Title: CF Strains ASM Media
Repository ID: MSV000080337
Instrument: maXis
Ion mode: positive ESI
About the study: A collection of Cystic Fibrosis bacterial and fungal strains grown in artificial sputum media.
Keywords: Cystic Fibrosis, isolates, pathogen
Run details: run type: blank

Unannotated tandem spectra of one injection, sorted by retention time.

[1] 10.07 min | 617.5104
| m/z | rel. int. |
|---|---|
| 189.0750 | 534 |
| 210.9622 | 565 |
| 270.8903 | 496 |
| 339.2958 | 534 |
| 351.9596 | 627 |
| 455.9725 | 627 |
| 477.9928 | 859 |
| 540.0037 | 999 |
| 573.3576 | 527 |
| 617.5127 | 534 |

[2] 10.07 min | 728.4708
| m/z | rel. int. |
|---|---|
| 87.0410 | 284 |
| 89.0473 | 185 |
| 117.0878 | 248 |
| 184.0706 | 999 |
| 200.1203 | 300 |
| 343.2509 | 217 |
| 429.2875 | 221 |
| 589.5120 | 465 |
| 591.5427 | 215 |
| 605.5596 | 210 |

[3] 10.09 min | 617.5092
| m/z | rel. int. |
|---|---|
| 163.1167 | 630 |
| 245.1117 | 782 |
| 265.2792 | 988 |
| 321.0992 | 662 |
| 393.9819 | 706 |
| 477.9798 | 999 |
| 480.4050 | 673 |
| 540.0027 | 956 |
| 615.5062 | 640 |
| 615.5805 | 977 |

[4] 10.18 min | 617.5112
| m/z | rel. int. |
|---|---|
| 87.0420 | 210 |
| 199.1750 | 168 |
| 223.9347 | 161 |
| 267.1958 | 154 |
| 351.9600 | 238 |
| 415.9621 | 196 |
| 455.9850 | 201 |
| 475.9936 | 187 |
| 477.9928 | 212 |
| 540.0044 | 999 |

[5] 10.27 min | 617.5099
| m/z | rel. int. |
|---|---|
| 85.9974 | 284 |
| 159.0498 | 280 |
| 264.2698 | 512 |
| 404.7552 | 300 |
| 475.9855 | 488 |
| 477.9844 | 460 |
| 540.0052 | 392 |
| 573.3528 | 340 |
| 574.3646 | 324 |
| 617.5078 | 999 |

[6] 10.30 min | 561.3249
| m/z | rel. int. |
|---|---|
| 281.2908 | 255 |
| 282.2783 | 999 |
| 299.3028 | 209 |
| 309.3245 | 136 |
| 310.3106 | 759 |
| 327.3338 | 79 |
| 515.3175 | 72 |
| 559.3799 | 185 |
| 559.5154 | 233 |
| 561.3296 | 283 |

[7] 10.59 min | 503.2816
| m/z | rel. int. |
|---|---|
| 114.1227 | 118 |
| 345.2391 | 109 |
| 411.2680 | 163 |
| 457.2769 | 270 |
| 466.2976 | 109 |
| 469.9793 | 114 |
| 479.2817 | 126 |
| 500.5291 | 118 |
| 501.3675 | 199 |
| 503.2842 | 999 |

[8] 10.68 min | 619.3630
| m/z | rel. int. |
|---|---|
| 264.2676 | 243 |
| 292.9193 | 176 |
| 405.1146 | 195 |
| 415.9685 | 226 |
| 455.9833 | 248 |
| 475.9954 | 486 |
| 477.9911 | 267 |
| 540.0060 | 453 |
| 558.0131 | 301 |
| 619.3644 | 999 |

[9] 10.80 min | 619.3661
| m/z | rel. int. |
|---|---|
| 264.2665 | 657 |
| 270.9855 | 297 |
| 352.9479 | 293 |
| 393.9679 | 376 |
| 415.9644 | 289 |
| 475.9956 | 293 |
| 477.9838 | 608 |
| 540.0053 | 838 |
| 558.0197 | 999 |
| 619.3604 | 826 |

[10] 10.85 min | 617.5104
| m/z | rel. int. |
|---|---|
| 88.0428 | 450 |
| 117.0872 | 471 |
| 164.9652 | 442 |
| 252.2633 | 528 |
| 263.7694 | 542 |
| 264.2649 | 999 |
| 334.9417 | 450 |
| 413.9653 | 450 |
| 540.0087 | 592 |
| 572.5625 | 442 |

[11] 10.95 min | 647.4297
| m/z | rel. int. |
|---|---|
| 177.1227 | 151 |
| 183.9009 | 177 |
| 252.2715 | 217 |
| 262.2538 | 392 |
| 264.2680 | 999 |
| 265.2730 | 298 |
| 282.2786 | 373 |
| 628.5975 | 161 |
| 644.6202 | 229 |
| 647.4249 | 175 |

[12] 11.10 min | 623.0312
| m/z | rel. int. |
|---|---|
| 168.0001 | 222 |
| 264.2666 | 329 |
| 455.9889 | 286 |
| 477.9882 | 270 |
| 540.0065 | 560 |
| 558.0135 | 212 |
| 560.0251 | 249 |
| 619.3709 | 269 |
| 621.3713 | 218 |
| 623.0298 | 999 |

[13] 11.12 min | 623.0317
| m/z | rel. int. |
|---|---|
| 262.2550 | 245 |
| 264.2654 | 574 |
| 269.9362 | 242 |
| 341.3023 | 233 |
| 391.9694 | 310 |
| 393.9668 | 449 |
| 477.9912 | 443 |
| 540.0040 | 668 |
| 558.0329 | 296 |
| 623.0322 | 999 |

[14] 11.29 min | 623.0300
| m/z | rel. int. |
|---|---|
| 262.2520 | 518 |
| 264.2681 | 316 |
| 290.0027 | 283 |
| 340.3573 | 289 |
| 457.9775 | 474 |
| 477.9868 | 521 |
| 540.0020 | 750 |
| 558.0199 | 495 |
| 620.3661 | 320 |
| 623.0363 | 999 |

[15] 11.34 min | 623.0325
| m/z | rel. int. |
|---|---|
| 250.2541 | 323 |
| 262.2527 | 335 |
| 269.9342 | 266 |
| 393.9731 | 257 |
| 415.9809 | 294 |
| 477.9933 | 242 |
| 540.0049 | 999 |
| 558.0171 | 361 |
| 620.3732 | 416 |
| 623.0331 | 952 |

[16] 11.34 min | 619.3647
| m/z | rel. int. |
|---|---|
| 256.8138 | 231 |
| 262.2538 | 379 |
| 264.2818 | 255 |
| 315.9416 | 225 |
| 393.9641 | 255 |
| 415.9707 | 473 |
| 477.9872 | 298 |
| 540.0002 | 573 |
| 558.0191 | 225 |
| 619.3645 | 999 |

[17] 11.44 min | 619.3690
| m/z | rel. int. |
|---|---|
| 97.1025 | 234 |
| 264.2852 | 288 |
| 444.4196 | 240 |
| 457.9913 | 243 |
| 475.9950 | 228 |
| 477.9966 | 272 |
| 540.0059 | 841 |
| 558.0101 | 382 |
| 616.5875 | 225 |
| 619.3627 | 999 |

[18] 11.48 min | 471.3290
| m/z | rel. int. |
|---|---|
| 100.9121 | 113 |
| 287.1702 | 157 |
| 388.2152 | 150 |
| 397.8111 | 106 |
| 408.8454 | 108 |
| 425.2780 | 138 |
| 427.2850 | 115 |
| 469.2003 | 127 |
| 469.3812 | 106 |
| 471.3303 | 999 |

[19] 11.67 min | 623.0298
| m/z | rel. int. |
|---|---|
| 157.1028 | 488 |
| 208.9459 | 488 |
| 264.2663 | 518 |
| 411.7198 | 421 |
| 415.9781 | 632 |
| 540.0091 | 464 |
| 558.0139 | 999 |
| 619.3680 | 602 |
| 620.3668 | 632 |
| 623.0333 | 987 |

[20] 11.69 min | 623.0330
| m/z | rel. int. |
|---|---|
| 333.9516 | 292 |
| 373.9699 | 277 |
| 475.9845 | 320 |
| 477.9915 | 295 |
| 540.0028 | 999 |
| 559.0207 | 332 |
| 619.4391 | 267 |
| 620.3880 | 249 |
| 621.3675 | 249 |
| 623.0316 | 553 |

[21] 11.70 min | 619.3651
| m/z | rel. int. |
|---|---|
| 87.0404 | 360 |
| 225.9987 | 297 |
| 302.8161 | 279 |
| 331.9460 | 288 |
| 397.2838 | 301 |
| 475.9953 | 351 |
| 477.9908 | 387 |
| 494.0045 | 279 |
| 573.3596 | 382 |
| 619.3713 | 999 |

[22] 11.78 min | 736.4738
| m/z | rel. int. |
|---|---|
| 109.0996 | 143 |
| 176.1086 | 132 |
| 184.0727 | 999 |
| 185.1218 | 117 |
| 186.1293 | 125 |
| 273.0743 | 125 |
| 378.9919 | 112 |
| 540.4209 | 114 |
| 618.5194 | 147 |
| 736.4711 | 218 |

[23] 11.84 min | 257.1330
| m/z | rel. int. |
|---|---|
| 93.0592 | 132 |
| 119.0530 | 102 |
| 127.0703 | 110 |
| 146.0574 | 466 |
| 147.0631 | 99 |
| 175.0613 | 999 |
| 176.0610 | 94 |
| 186.0494 | 166 |
| 188.0699 | 175 |
| 189.0835 | 153 |

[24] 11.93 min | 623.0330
| m/z | rel. int. |
|---|---|
| 393.9650 | 426 |
| 413.9703 | 309 |
| 477.9890 | 274 |
| 520.0073 | 302 |
| 540.0091 | 999 |
| 558.0124 | 622 |
| 573.3632 | 277 |
| 602.0175 | 295 |
| 620.3735 | 348 |
| 623.0312 | 900 |

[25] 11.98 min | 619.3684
| m/z | rel. int. |
|---|---|
| 117.0938 | 198 |
| 311.9505 | 203 |
| 395.9613 | 278 |
| 413.9766 | 223 |
| 477.9880 | 362 |
| 540.0046 | 593 |
| 558.0146 | 370 |
| 573.3591 | 234 |
| 574.3608 | 323 |
| 619.3644 | 999 |

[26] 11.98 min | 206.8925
| m/z | rel. int. |
|---|---|
| 83.0586 | 141 |
| 94.0263 | 120 |
| 107.0587 | 111 |
| 107.0741 | 105 |
| 124.0866 | 243 |
| 132.0599 | 120 |
| 136.0921 | 83 |
| 148.1109 | 107 |
| 150.0640 | 999 |
| 168.0718 | 132 |

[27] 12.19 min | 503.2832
| m/z | rel. int. |
|---|---|
| 117.9624 | 141 |
| 118.9707 | 141 |
| 241.0954 | 112 |
| 255.1472 | 139 |
| 362.9770 | 116 |
| 442.8124 | 114 |
| 457.2778 | 195 |
| 459.2827 | 128 |
| 501.3427 | 166 |
| 503.2803 | 999 |

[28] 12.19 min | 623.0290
| m/z | rel. int. |
|---|---|
| 289.9460 | 388 |
| 413.9803 | 455 |
| 477.9902 | 638 |
| 532.9930 | 394 |
| 540.0032 | 777 |
| 558.0264 | 416 |
| 607.2649 | 388 |
| 619.3745 | 566 |
| 620.3746 | 488 |
| 623.0285 | 999 |

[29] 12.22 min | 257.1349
| m/z | rel. int. |
|---|---|
| 54.9899 | 135 |
| 104.0594 | 133 |
| 105.0452 | 135 |
| 130.0612 | 144 |
| 146.0599 | 189 |
| 147.0655 | 184 |
| 174.0542 | 130 |
| 175.0619 | 999 |
| 186.0553 | 252 |
| 188.0683 | 268 |

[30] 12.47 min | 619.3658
| m/z | rel. int. |
|---|---|
| 80.9451 | 321 |
| 139.0718 | 337 |
| 248.9797 | 368 |
| 289.9379 | 358 |
| 413.9653 | 526 |
| 455.9883 | 347 |
| 477.9838 | 321 |
| 490.2890 | 358 |
| 540.0065 | 605 |
| 619.3687 | 999 |

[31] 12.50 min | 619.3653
| m/z | rel. int. |
|---|---|
| 127.0722 | 410 |
| 167.9993 | 491 |
| 248.9167 | 445 |
| 332.0153 | 445 |
| 455.9849 | 554 |
| 475.9894 | 491 |
| 477.9772 | 468 |
| 540.0062 | 895 |
| 558.0117 | 456 |
| 619.3710 | 999 |

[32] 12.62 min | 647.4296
| m/z | rel. int. |
|---|---|
| 107.0866 | 76 |
| 175.1313 | 72 |
| 212.2379 | 77 |
| 252.2697 | 117 |
| 253.2676 | 73 |
| 264.2686 | 999 |
| 265.2742 | 239 |
| 282.2798 | 164 |
| 319.2005 | 74 |
| 647.4354 | 318 |

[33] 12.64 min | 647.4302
| m/z | rel. int. |
|---|---|
| 111.1105 | 96 |
| 205.1052 | 98 |
| 249.2502 | 101 |
| 252.2661 | 265 |
| 264.2679 | 999 |
| 264.3267 | 116 |
| 265.2704 | 202 |
| 282.2868 | 128 |
| 630.6376 | 133 |
| 647.4340 | 219 |

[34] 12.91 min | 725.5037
| m/z | rel. int. |
|---|---|
| 200.1219 | 140 |
| 306.8905 | 124 |
| 377.2209 | 121 |
| 496.2628 | 124 |
| 551.3242 | 185 |
| 608.3810 | 132 |
| 660.5802 | 113 |
| 685.4316 | 999 |
| 686.4377 | 796 |
| 687.4422 | 217 |

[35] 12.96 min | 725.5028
| m/z | rel. int. |
|---|---|
| 146.1145 | 167 |
| 216.9200 | 171 |
| 258.1595 | 151 |
| 291.2196 | 151 |
| 341.1919 | 142 |
| 627.5302 | 154 |
| 685.4327 | 999 |
| 686.4386 | 530 |
| 687.8191 | 140 |
| 725.5058 | 294 |

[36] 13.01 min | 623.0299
| m/z | rel. int. |
|---|---|
| 206.9695 | 241 |
| 264.2679 | 999 |
| 282.2797 | 335 |
| 393.2126 | 270 |
| 393.9617 | 267 |
| 415.9643 | 263 |
| 540.0035 | 547 |
| 558.0151 | 455 |
| 620.3665 | 332 |
| 623.0297 | 598 |

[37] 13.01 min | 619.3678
| m/z | rel. int. |
|---|---|
| 264.2663 | 994 |
| 415.9738 | 583 |
| 477.9948 | 427 |
| 540.0048 | 648 |
| 558.0161 | 654 |
| 573.3475 | 427 |
| 616.5835 | 605 |
| 617.4707 | 470 |
| 617.5877 | 524 |
| 619.3624 | 999 |

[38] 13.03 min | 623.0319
| m/z | rel. int. |
|---|---|
| 117.0807 | 314 |
| 237.0651 | 310 |
| 264.2658 | 999 |
| 282.2796 | 467 |
| 329.9614 | 342 |
| 393.9707 | 384 |
| 540.0056 | 537 |
| 558.0121 | 537 |
| 621.3773 | 370 |
| 623.0308 | 550 |

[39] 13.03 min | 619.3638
| m/z | rel. int. |
|---|---|
| 176.9322 | 179 |
| 191.9477 | 169 |
| 264.2637 | 386 |
| 391.9835 | 171 |
| 477.9785 | 292 |
| 540.0073 | 257 |
| 558.0173 | 308 |
| 604.5865 | 287 |
| 616.5853 | 195 |
| 619.3684 | 999 |

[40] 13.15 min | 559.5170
| m/z | rel. int. |
|---|---|
| 184.9838 | 125 |
| 201.0484 | 129 |
| 226.8750 | 133 |
| 226.9542 | 138 |
| 243.2792 | 131 |
| 358.1789 | 133 |
| 476.9740 | 146 |
| 494.7986 | 135 |
| 515.3208 | 241 |
| 559.5178 | 999 |

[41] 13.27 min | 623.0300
| m/z | rel. int. |
|---|---|
| 329.9581 | 115 |
| 331.9600 | 242 |
| 393.9716 | 167 |
| 455.9897 | 172 |
| 475.9913 | 181 |
| 477.9889 | 221 |
| 540.0090 | 861 |
| 541.0127 | 110 |
| 558.0150 | 187 |
| 623.0294 | 999 |

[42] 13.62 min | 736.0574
| m/z | rel. int. |
|---|---|
| 184.0756 | 169 |
| 285.1890 | 143 |
| 314.1309 | 169 |
| 502.3216 | 140 |
| 541.3310 | 143 |
| 569.8309 | 152 |
| 623.6808 | 155 |
| 644.0146 | 999 |
| 644.0624 | 143 |
| 645.0166 | 171 |

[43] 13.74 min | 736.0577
| m/z | rel. int. |
|---|---|
| 115.0312 | 155 |
| 377.0044 | 202 |
| 410.2564 | 218 |
| 527.0830 | 155 |
| 553.8152 | 157 |
| 579.0110 | 170 |
| 606.1564 | 160 |
| 622.0278 | 157 |
| 644.0072 | 999 |
| 645.0131 | 317 |
